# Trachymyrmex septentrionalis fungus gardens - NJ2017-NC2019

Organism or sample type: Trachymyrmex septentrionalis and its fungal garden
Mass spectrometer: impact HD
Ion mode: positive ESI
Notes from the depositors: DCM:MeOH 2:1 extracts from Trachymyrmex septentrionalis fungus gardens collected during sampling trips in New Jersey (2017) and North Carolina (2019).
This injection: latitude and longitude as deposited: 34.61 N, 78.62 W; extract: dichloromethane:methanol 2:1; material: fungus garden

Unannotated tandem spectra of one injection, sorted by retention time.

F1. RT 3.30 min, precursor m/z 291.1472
[95.0581,9] / [109.0370,8] / [119.0597,14] / [123.0182,15] / [131.0592,17] /
[133.0757,13] / [137.0365,10] / [143.0626,20] / [145.0788,19] / [147.0580,9] /
[147.0933,13] / [155.0644,12] / [157.0797,21] / [159.0586,14] / [159.0943,26] /
[161.0738,11] / [163.0532,19] / [163.0904,10] / [171.0621,18] / [171.0938,15] /
[175.0924,100] / [176.0957,16] / [183.0956,9] / [185.1134,26] / [187.0557,8] /
[187.0928,17] / [189.0712,15] / [199.0925,12] / [199.1315,23] / [203.1245,15] /
[209.1145,14] / [227.1284,38] / [228.1314,16] / [243.1227,9] / [245.1379,18] /
[291.1468,20]

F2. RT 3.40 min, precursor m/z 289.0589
[89.0082,2] / [107.0216,1] / [110.9805,1] / [117.0073,6] / [123.0181,5] /
[135.0200,15] / [139.0153,2] / [145.0054,10] / [151.0169,1] / [152.9959,100] /
[153.9996,6] / [159.0213,1] / [163.0177,49] / [164.0214,3] / [179.0139,4] /
[187.0195,1] / [187.0559,2] / [205.0314,1] / [243.1238,1] / [271.0457,1] /
[289.0591,11]

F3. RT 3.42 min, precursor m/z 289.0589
[89.0086,2] / [93.0043,1] / [107.0216,2] / [110.9799,1] / [117.0073,7] /
[119.0590,1] / [123.0186,5] / [133.0768,1] / [135.0197,15] / [136.0238,1] /
[139.0149,1] / [143.0610,1] / [145.0050,10] / [151.0182,1] / [152.9960,100] /
[153.9995,7] / [155.0003,2] / [159.0231,1] / [161.0376,2] / [163.0178,46] /
[164.0212,4] / [171.0981,1] / [179.0140,3] / [187.0202,1] / [187.0557,2] /
[189.0727,1] / [227.1274,1] / [243.1242,2] / [271.0487,2] / [289.0596,8]

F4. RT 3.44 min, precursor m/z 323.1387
[95.0559,15] / [105.0415,15] / [107.0587,25] / [117.0438,11] / [119.0590,15] /
[121.0767,14] / [131.0607,24] / [143.0636,13] / [145.0783,18] / [147.0939,19] /
[149.0736,14] / [157.0803,20] / [159.0583,21] / [159.0954,39] / [163.0908,12] /
[167.0847,15] / [169.0810,20] / [171.0960,43] / [173.1123,48] / [185.1118,31] /
[187.0919,15] / [187.1266,14] / [197.1139,40] / [199.1291,12] / [201.1118,14] /
[213.1110,11] / [215.1277,100] / [216.1328,12] / [217.1052,18] / [217.1423,57] /
[229.1454,18] / [233.1371,11] / [243.1243,20] / [257.1395,12] / [261.1344,15] /
[321.1539,15]

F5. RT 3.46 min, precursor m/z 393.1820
[93.0403,3] / [105.0417,3] / [109.0732,4] / [119.0580,4] / [121.0738,4] /
[131.0602,7] / [145.0776,4] / [159.0934,4] / [163.0509,5] / [163.0895,5] /
[171.0984,4] / [173.1121,5] / [177.0695,5] / [187.1309,3] / [189.1071,4] /
[199.0929,3] / [199.1281,4] / [211.0920,3] / [213.0733,3] / [217.1030,4] /
[251.1272,3] / [253.1431,6] / [269.1425,4] / [269.1761,5] / [289.1401,3] /
[299.1636,4] / [315.1445,4] / [316.1798,3] / [317.2017,3] / [347.1647,5] /
[373.1912,13] / [374.1918,4] / [375.1684,10] / [390.1874,3] / [391.2021,100] /
[393.1812,68]

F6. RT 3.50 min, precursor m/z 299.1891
[91.0234,15] / [93.0397,19] / [95.0544,12] / [105.0419,25] / [109.0730,17] /
[117.0429,11] / [119.0599,18] / [121.0754,24] / [131.0603,49] / [133.0399,22] /
[133.0776,28] / [141.0461,11] / [143.0626,23] / [145.0783,100] / [146.0804,12] /
[147.0944,21] / [155.0631,81] / [157.0788,30] / [159.0952,23] / [169.0808,40] /
[171.0966,31] / [173.1131,32] / [181.0803,14] / [182.0883,16] / [183.0978,32] /
[185.1125,16] / [195.1003,22] / [197.1144,95] / [211.1306,65] / [215.1255,14] /
[233.1383,31] / [253.1812,51] / [254.1851,17] / [255.1612,11] / [284.1660,14] /
[299.1897,65]

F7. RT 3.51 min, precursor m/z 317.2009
[93.0399,24] / [105.0425,40] / [107.0581,39] / [109.0737,17] / [119.0597,23] /
[121.0753,52] / [131.0606,58] / [133.0412,15] / [133.0770,35] / [135.0934,16] /
[143.0618,30] / [145.0781,69] / [147.0571,20] / [147.0936,63] / [149.0736,100] /
[155.0636,46] / [157.0801,29] / [159.0953,36] / [161.0731,17] / [163.0912,66] /
[169.0807,31] / [171.0956,38] / [173.1123,18] / [175.0918,27] / [183.0962,21] /
[185.1135,16] / [189.1072,17] / [197.1142,50] / [209.1026,15] / [211.1306,38] /
[213.1466,19] / [215.1271,17] / [253.1809,52] / [271.1929,40] / [299.1883,18] /
[317.1999,55]

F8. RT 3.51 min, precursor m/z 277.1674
[93.0410,14] / [95.0571,9] / [105.0425,25] / [107.0205,19] / [107.0579,18] /
[109.0371,43] / [109.0750,13] / [111.0534,10] / [119.0621,11] / [121.0751,100] /
[123.0543,72] / [123.0898,11] / [131.0611,26] / [133.0759,21] / [135.0940,9] /
[139.0875,23] / [143.0613,11] / [145.0398,12] / [145.0769,24] / [147.0554,15] /
[147.0930,13] / [149.0745,12] / [155.0610,9] / [156.0725,11] / [157.0781,15] /
[159.0586,11] / [159.0939,13] / [161.0762,16] / [161.1119,11] / [171.0955,19] /
[173.0768,10] / [173.1120,33] / [213.1467,38] / [215.1272,9] / [231.1580,34] /
[277.1667,9]

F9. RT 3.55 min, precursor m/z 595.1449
[91.0248,1] / [119.0231,6] / [127.0145,1] / [147.0214,100] / [148.0242,11] /
[149.0279,1] / [151.0893,2] / [165.0348,2] / [184.0552,5] / [227.1212,1] /
[249.0943,4] / [263.1278,1] / [287.0438,53] / [288.0453,11] / [291.0740,2] /
[293.1283,1] / [305.1237,2] / [307.1348,1] / [309.0872,1] / [317.1970,1] /
[323.1403,1] / [331.1378,1] / [333.1999,1] / [345.1940,1] / [371.1778,3] /
[373.1902,1] / [375.2121,1] / [389.1861,1] / [405.1851,1] / [407.2081,1] /
[570.2485,1] / [592.3070,1] / [593.2103,1] / [593.2988,2] / [593.3607,1] /
[595.1493,1]

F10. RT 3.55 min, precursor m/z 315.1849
[105.0413,17] / [107.0574,16] / [119.0583,14] / [121.0745,14] / [129.0451,14] /
[131.0613,29] / [133.0773,19] / [143.0618,23] / [145.0782,100] / [147.0581,25] /
[147.0938,17] / [149.0733,17] / [155.0642,22] / [157.0798,20] / [159.0958,23] /
[161.0747,14] / [163.0903,19] / [169.0805,23] / [171.0963,20] / [175.0917,20] /
[181.0815,14] / [183.0970,29] / [185.1143,13] / [187.0921,15] / [195.0993,35] /
[197.1138,35] / [209.1150,25] / [210.1219,12] / [211.1306,26] / [223.1317,13] /
[236.1385,13] / [251.1645,30] / [253.1813,15] / [254.1500,14] / [269.1766,29] /
[315.1851,77]

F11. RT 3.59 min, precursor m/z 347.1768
[105.0418,4] / [107.0577,6] / [119.0597,5] / [131.0599,4] / [133.0768,4] /
[143.0620,4] / [145.0418,5] / [145.0776,14] / [147.0578,6] / [157.0793,5] /
[159.0591,28] / [159.0947,5] / [161.0383,26] / [161.0745,7] / [163.0531,11] /
[169.0800,10] / [171.0602,12] / [172.0675,5] / [173.0757,11] / [185.0766,11] /
[187.0565,4] / [187.0924,14] / [188.0625,5] / [189.0712,6] / [199.0933,5] /
[201.0730,100] / [202.0763,12] / [213.0737,15] / [219.0854,11] / [227.0907,31] /
[228.0950,4] / [241.1438,6] / [265.1447,8] / [283.1562,17] / [329.1650,21] /
[347.1731,5]

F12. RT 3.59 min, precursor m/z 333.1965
[95.0563,12] / [107.0585,11] / [119.0596,13] / [121.0748,15] / [133.0768,10] /
[143.0621,15] / [145.0776,26] / [147.0574,29] / [147.0932,14] / [149.0737,10] /
[155.0641,10] / [157.0796,13] / [159.0944,15] / [161.0749,12] / [163.0907,23] /
[169.0796,16] / [171.0964,18] / [173.1115,11] / [175.0920,13] / [183.0985,10] /
[185.1133,11] / [187.0926,10] / [195.0983,15] / [197.1148,11] / [199.1296,17] /
[209.1154,15] / [211.1304,14] / [213.1107,12] / [227.1277,11] / [241.1802,10] /
[251.1652,33] / [269.1766,55] / [287.1893,17] / [314.1651,100] / [315.1725,26] /
[333.1928,10]

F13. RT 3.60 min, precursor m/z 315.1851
[91.0240,7] / [107.0579,9] / [109.0730,17] / [119.0596,11] / [121.0384,10] /
[121.0753,10] / [129.0446,10] / [131.0612,12] / [133.0767,24] / [137.0724,10] /
[143.0628,12] / [145.0422,8] / [145.0779,24] / [147.0575,100] / [147.0944,11] /
[149.0735,19] / [155.0634,7] / [157.0779,13] / [161.0745,38] / [163.0906,56] /
[169.0800,8] / [171.0959,8] / [175.0914,9] / [181.0826,7] / [183.0962,11] /
[187.0917,10] / [195.0978,13] / [197.1123,7] / [199.0932,9] / [209.1147,13] /
[211.0936,13] / [211.1306,10] / [213.1102,10] / [251.1662,18] / [269.1772,34] /
[315.1850,36]

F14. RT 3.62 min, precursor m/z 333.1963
[105.0424,29] / [109.0745,31] / [119.0596,23] / [121.0396,29] / [131.0605,23] /
[133.0769,36] / [145.0780,42] / [147.0578,60] / [147.0944,33] / [149.0738,24] /
[157.0791,22] / [159.0954,44] / [161.1111,25] / [163.0904,42] / [171.0970,37] /
[173.1122,27] / [185.1132,27] / [197.1140,31] / [199.1308,32] / [201.1457,41] /
[209.1146,24] / [211.1315,37] / [213.1107,22] / [225.1484,23] / [227.1630,26] /
[229.1423,40] / [241.1801,27] / [247.1546,46] / [251.1658,29] / [267.1613,21] /
[269.1771,59] / [287.1879,25] / [314.1658,100] / [315.1815,36] / [331.1964,23] /
[333.1940,25]

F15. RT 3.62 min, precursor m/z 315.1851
[95.0566,16] / [109.0735,12] / [119.0594,13] / [121.0375,12] / [121.0753,13] /
[131.0611,16] / [133.0767,24] / [137.0723,11] / [143.0616,16] / [145.0778,34] /
[147.0574,100] / [147.0938,11] / [149.0731,26] / [155.0647,14] / [157.0799,11] /
[161.0746,52] / [163.0904,52] / [169.0795,12] / [171.0613,11] / [171.0956,11] /
[173.0741,12] / [175.0912,14] / [185.1132,11] / [187.0914,13] / [195.0972,14] /
[197.1147,24] / [199.0946,13] / [209.1157,17] / [211.1307,14] / [213.1102,15] /
[225.1487,12] / [251.1661,24] / [254.1530,10] / [269.1767,29] / [271.1924,11] /
[315.1858,42]

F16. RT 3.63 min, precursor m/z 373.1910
[95.0570,5] / [97.0388,2] / [105.0418,2] / [107.0578,4] / [109.0362,2] /
[109.0744,3] / [119.0619,3] / [131.0626,4] / [133.0730,3] / [145.0789,4] /
[147.0927,2] / [149.0378,3] / [161.1116,2] / [163.0527,2] / [171.0963,3] /
[173.0743,3] / [173.1112,3] / [175.0927,2] / [187.1287,2] / [201.1407,2] /
[211.1281,3] / [235.0808,2] / [251.1687,3] / [267.1609,2] / [269.1731,4] /
[297.1715,4] / [298.1746,2] / [315.1474,2] / [329.2018,3] / [349.1231,4] /
[355.1783,6] / [357.1946,20] / [358.1990,2] / [367.1350,2] / [371.1769,18] /
[373.1900,100]

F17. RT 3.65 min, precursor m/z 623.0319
[269.9238,4] / [287.9369,4] / [289.9306,5] / [329.9478,4] / [331.9437,8] /
[351.9520,7] / [353.9460,4] / [393.9639,18] / [395.9585,4] / [413.9700,13] /
[415.9668,13] / [455.9830,18] / [457.9791,4] / [475.9895,21] / [477.9862,36] /
[540.0037,88] / [541.0065,9] / [558.0149,28] / [623.0320,100]

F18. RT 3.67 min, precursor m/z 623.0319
[269.9232,5] / [289.9323,6] / [331.9438,12] / [351.9518,7] / [353.9459,4] /
[393.9635,20] / [413.9698,16] / [415.9663,13] / [455.9826,20] / [457.9797,6] /
[475.9901,21] / [477.9855,37] / [478.9873,4] / [540.0036,95] / [541.0078,9] /
[558.0145,34] / [559.0162,5] / [623.0320,100]

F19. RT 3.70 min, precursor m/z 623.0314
[269.9248,5] / [287.9368,4] / [289.9315,7] / [290.9175,4] / [291.9246,4] /
[311.9356,5] / [331.9436,14] / [351.9516,11] / [353.9464,6] / [371.9622,4] /
[373.9560,4] / [393.9650,27] / [395.9575,5] / [413.9708,14] / [415.9664,16] /
[455.9830,21] / [457.9790,7] / [475.9892,23] / [477.9850,37] / [478.9836,4] /
[540.0040,100] / [541.0062,12] / [558.0147,33] / [623.0317,99]

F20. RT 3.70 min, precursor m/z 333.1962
[105.0421,52] / [107.0581,54] / [119.0594,32] / [121.0758,66] / [131.0609,35] /
[133.0767,49] / [145.0789,46] / [147.0572,100] / [147.0938,71] / [149.0733,61] /
[155.0645,33] / [157.0802,36] / [159.0581,32] / [159.0951,56] / [161.0740,31] /
[161.1110,44] / [171.0961,60] / [173.1118,57] / [183.0983,37] / [185.1130,61] /
[187.0926,32] / [197.1134,61] / [199.1288,39] / [201.1088,36] / [211.0940,34] /
[211.1318,32] / [213.1093,38] / [225.1482,39] / [227.1268,34] / [231.1241,33] /
[251.1640,31] / [267.1605,32] / [269.1765,61] / [287.1889,52] / [331.1795,35] /
[333.1971,47]

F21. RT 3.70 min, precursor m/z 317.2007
[93.0399,18] / [105.0430,28] / [107.0576,29] / [109.0744,24] / [121.0747,28] /
[131.0609,41] / [133.0770,37] / [143.0621,35] / [145.0777,41] / [147.0577,50] /
[147.0939,58] / [149.0729,47] / [155.0635,49] / [157.0787,22] / [159.0946,45] /
[161.0752,24] / [163.0903,52] / [169.0810,38] / [171.0964,29] / [173.1103,19] /
[183.0964,28] / [185.1131,18] / [195.0971,25] / [196.1054,18] / [197.1138,53] /
[199.1302,23] / [209.1049,20] / [211.1307,100] / [215.1269,23] / [243.1953,18] /
[251.1663,20] / [253.1805,57] / [269.1777,63] / [271.1917,39] / [315.1854,24] /
[317.2006,58]

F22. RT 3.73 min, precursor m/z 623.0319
[289.9324,7] / [290.9167,5] / [291.9273,4] / [331.9444,10] / [351.9518,7] /
[353.9496,4] / [393.9649,19] / [395.9592,4] / [413.9709,12] / [415.9655,12] /
[455.9835,15] / [457.9774,6] / [475.9898,22] / [477.9849,34] / [540.0039,94] /
[541.0060,11] / [558.0149,32] / [623.0317,100]

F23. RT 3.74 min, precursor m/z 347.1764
[105.0420,39] / [107.0579,49] / [109.0748,35] / [119.0600,35] / [121.0761,41] /
[131.0620,44] / [143.0612,35] / [145.0777,48] / [147.0580,41] / [147.0940,45] /
[149.0739,41] / [157.0786,45] / [159.0956,47] / [161.0766,41] / [163.0541,70] /
[169.0813,42] / [171.0961,100] / [173.1122,55] / [183.0975,35] / [185.1137,67] /
[187.0557,38] / [197.1146,84] / [215.1251,44] / [217.1062,40] / [227.1258,37] /
[243.1590,35] / [253.1462,53] / [255.1604,48] / [257.1752,87] / [283.1577,59] /
[285.1732,59] / [301.1682,56] / [303.1864,39] / [345.1582,38] / [345.1947,51] /
[347.1748,40]

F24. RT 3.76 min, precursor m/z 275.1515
[79.0231,5] / [93.0416,7] / [95.0565,12] / [103.0274,4] / [105.0419,12] /
[107.0218,85] / [107.0574,7] / [109.0383,5] / [109.0737,32] / [117.0444,5] /
[119.0590,12] / [121.0385,25] / [121.0749,12] / [123.0543,7] / [131.0598,4] /
[133.0398,43] / [133.0763,6] / [135.0916,4] / [139.0871,5] / [144.0343,5] /
[145.0411,14] / [145.0775,5] / [147.0576,100] / [148.0618,9] / [157.0430,5] /
[158.0505,4] / [159.0590,58] / [159.0956,7] / [161.0752,8] / [171.0605,8] /
[171.0963,8] / [173.0759,17] / [173.1134,6] / [227.1274,12] / [229.1431,12] /
[231.1590,4]

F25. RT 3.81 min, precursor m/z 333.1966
[93.0402,42] / [95.0566,41] / [105.0419,72] / [107.0582,46] / [109.0743,50] /
[119.0599,64] / [121.0753,61] / [131.0605,76] / [133.0770,88] / [143.0620,47] /
[145.0778,100] / [147.0579,73] / [147.0941,64] / [155.0637,40] / [157.0792,61] /
[159.0953,89] / [169.0797,48] / [171.0966,74] / [173.1127,66] / [175.0915,38] /
[183.0969,41] / [185.1138,60] / [197.1146,77] / [199.1294,53] / [209.1156,33] /
[211.0955,56] / [211.1313,68] / [213.1116,37] / [225.1476,33] / [229.1422,38] /
[253.1814,49] / [267.1616,77] / [269.1760,71] / [287.1883,38] / [299.1900,43] /
[333.1960,35]

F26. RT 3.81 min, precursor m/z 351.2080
[95.0564,48] / [105.0421,44] / [107.0579,50] / [119.0589,51] / [121.0756,68] /
[131.0603,49] / [133.0766,60] / [137.0718,33] / [143.0617,49] / [145.0782,72] /
[147.0569,39] / [147.0937,88] / [149.0732,37] / [157.0791,73] / [159.0955,100] /
[161.1106,44] / [163.0542,39] / [169.0802,37] / [171.0973,93] / [173.1116,77] /
[175.0917,45] / [183.0970,46] / [185.1135,70] / [197.1140,53] / [199.1304,40] /
[201.1465,31] / [211.1322,39] / [225.1479,41] / [227.1638,77] / [241.1800,42] /
[245.1747,33] / [257.1758,36] / [269.1767,58] / [273.1735,73] / [285.1738,35] /
[287.1881,76]

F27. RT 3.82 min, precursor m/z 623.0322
[287.9358,4] / [289.9312,7] / [331.9442,11] / [351.9510,8] / [353.9479,4] /
[373.9582,5] / [393.9644,22] / [413.9703,14] / [415.9670,13] / [455.9833,16] /
[457.9775,5] / [475.9887,18] / [477.9858,37] / [540.0037,95] / [541.0064,9] /
[558.0151,32] / [623.0314,100]

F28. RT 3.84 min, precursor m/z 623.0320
[287.9353,4] / [289.9321,6] / [331.9438,10] / [333.9396,4] / [351.9512,8] /
[353.9476,4] / [373.9557,5] / [393.9642,23] / [413.9721,11] / [415.9677,14] /
[455.9829,18] / [457.9799,7] / [475.9894,19] / [477.9847,34] / [540.0037,96] /
[541.0057,10] / [558.0155,30] / [623.0323,100]

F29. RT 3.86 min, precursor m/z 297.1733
[91.0237,6] / [93.0407,7] / [95.0564,5] / [105.0421,12] / [107.0584,7] /
[129.0452,5] / [131.0606,21] / [133.0776,11] / [141.0460,7] / [143.0625,7] /
[145.0785,100] / [146.0820,9] / [147.0943,6] / [155.0627,16] / [157.0797,12] /
[167.0639,8] / [169.0802,19] / [171.0963,8] / [181.0817,21] / [182.0868,9] /
[183.0975,15] / [193.0826,7] / [195.0983,64] / [196.1043,15] / [197.0785,6] /
[197.1148,9] / [208.1056,7] / [209.1152,24] / [211.1290,5] / [221.1165,15] /
[236.1407,36] / [237.1482,22] / [251.1654,28] / [253.1440,9] / [282.1496,22] /
[297.1730,21]

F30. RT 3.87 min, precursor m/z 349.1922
[105.0414,44] / [107.0581,57] / [109.0727,34] / [119.0595,38] / [121.0751,57] /
[133.0770,52] / [143.0615,57] / [145.0777,57] / [147.0572,36] / [147.0942,41] /
[157.0785,49] / [159.0957,88] / [161.0743,34] / [163.0531,34] / [169.0807,33] /
[171.0959,100] / [173.1116,54] / [175.0926,58] / [183.0967,34] / [185.1123,54] /
[187.0933,32] / [197.1135,69] / [199.1308,36] / [209.1156,38] / [213.1094,38] /
[215.1263,49] / [225.1481,34] / [227.1639,55] / [241.1821,41] / [257.1781,72] /
[269.1769,70] / [285.1746,70] / [287.1894,83] / [301.1694,35] / [315.1855,44] /
[333.1982,36]
